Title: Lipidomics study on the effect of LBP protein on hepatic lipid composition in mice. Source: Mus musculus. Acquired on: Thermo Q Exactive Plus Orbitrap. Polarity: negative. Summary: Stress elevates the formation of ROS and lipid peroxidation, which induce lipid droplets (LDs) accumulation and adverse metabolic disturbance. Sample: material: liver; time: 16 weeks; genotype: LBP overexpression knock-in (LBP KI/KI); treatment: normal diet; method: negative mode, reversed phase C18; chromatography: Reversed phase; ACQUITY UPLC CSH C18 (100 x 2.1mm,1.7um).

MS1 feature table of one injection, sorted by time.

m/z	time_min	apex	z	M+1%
889.581	10.22	3.0e5	-	-
1440.847	10.22	2.6e5	-	-
257.174	10.22	1.2e5	-	-
236.104	10.22	1.1e5	-	-
341.267	10.22	8.1e4	-	-
513.340	10.22	6.5e4	-	-
984.544	10.24	2.9e5	1	48
213.898	10.24	2.2e5	-	-
938.550	10.24	2.1e5	-	-
920.492	10.24	2.1e5	-	-
213.653	10.24	2.0e5	-	-
1498.890	10.24	2.0e5	-	-
906.549	10.24	1.4e5	-	-
1001.521	10.24	1.3e5	-	-
227.091	10.24	1.1e5	-	-
1641.173	10.24	1.1e5	-	-
221.153	10.24	1.0e5	-	-
307.189	10.24	8.4e4	-	-
346.016	10.24	7.1e4	-	-
948.590	10.26	2.1e5	-	-
912.544	10.26	1.9e5	-	-
994.495	10.26	1.7e5	1	61
871.576	10.26	1.3e5	-	-
980.533	10.26	1.3e5	-	-
344.133	10.26	8.5e4	-	-
1070.506	10.26	8.3e4	-	-
281.174	10.26	6.3e4	-	-
1472.875	10.29	3.0e5	1	88
1058.549	10.29	2.9e5	1	72
775.545	10.29	2.5e5	1	74
827.624	10.29	1.3e5	-	-
361.161	10.29	1.0e5	-	-
299.221	10.29	5.1e4	-	-
318.735	10.31	3.1e5	-	-
493.239	10.31	1.2e5	-	-
203.058	10.31	9.8e4	-	-
204.955	10.31	8.3e4	-	-
329.231	10.31	4.3e4	-	-
310.929	10.33	3.1e5	-	-
452.920	10.33	2.9e5	-	-
326.901	10.33	2.5e5	-	-
446.903	10.33	2.3e5	-	-
367.904	10.33	1.8e5	-	-
890.582	10.33	1.6e5	-	-
514.889	10.33	1.5e5	-	-
304.912	10.33	1.3e5	-	-
254.915	10.33	1.2e5	-	-
306.917	10.33	1.1e5	-	-
320.884	10.33	1.0e5	-	-
946.499	10.33	8.4e4	-	-
294.951	10.33	8.4e4	-	-
928.521	10.33	7.4e4	-	-
879.513	10.33	7.4e4	-	-
440.885	10.33	6.8e4	-	-
288.934	10.33	6.5e4	-	-
322.902	10.33	6.4e4	-	-
524.845	10.33	6.2e4	-	-
838.555	10.35	3.3e5	-	-
650.494	10.35	2.3e5	-	-
626.534	10.35	1.5e5	-	-
462.876	10.35	1.5e5	-	-
700.525	10.35	1.4e5	-	-
226.964	10.35	1.4e5	-	-
362.938	10.35	1.3e5	-	-
306.935	10.35	1.3e5	-	-
536.501	10.35	9.8e4	-	-
384.859	10.35	7.1e4	-	-
861.539	10.35	6.6e4	-	-
903.512	10.35	5.8e4	-	-
1102.535	10.38	3.1e5	1	48
210.948	10.38	2.0e5	-	-
1036.558	10.38	1.4e5	-	-
1097.523	10.38	1.4e5	-	-
1164.505	10.38	1.2e5	-	-
1170.522	10.38	1.2e5	-	-
1024.520	10.38	9.9e4	1	92
690.504	10.40	3.0e5	-	-
956.531	10.40	2.3e5	1	56
221.023	10.40	2.1e5	-	-
214.996	10.40	1.8e5	-	-
726.540	10.40	1.2e5	-	-
239.127	10.40	7.2e4	-	-
215.066	10.40	6.8e4	-	-
299.184	10.40	4.9e4	-	-
914.546	10.42	3.1e5	1	73
912.496	10.42	2.7e5	-	-
847.576	10.42	2.4e5	1	57
944.566	10.42	2.3e5	1	69
982.535	10.42	2.0e5	1	58
239.901	10.42	1.9e5	-	-
1752.148	10.42	1.9e5	1	80
207.904	10.42	1.8e5	-	-
1017.522	10.42	1.6e5	1	52
229.106	10.42	1.0e5	-	-
272.229	10.42	1.0e5	-	-
224.644	10.42	1.0e5	-	-
814.555	10.42	9.6e4	-	-
239.091	10.42	9.6e4	-	-
1021.513	10.42	8.5e4	-	-
255.122	10.42	8.3e4	-	-
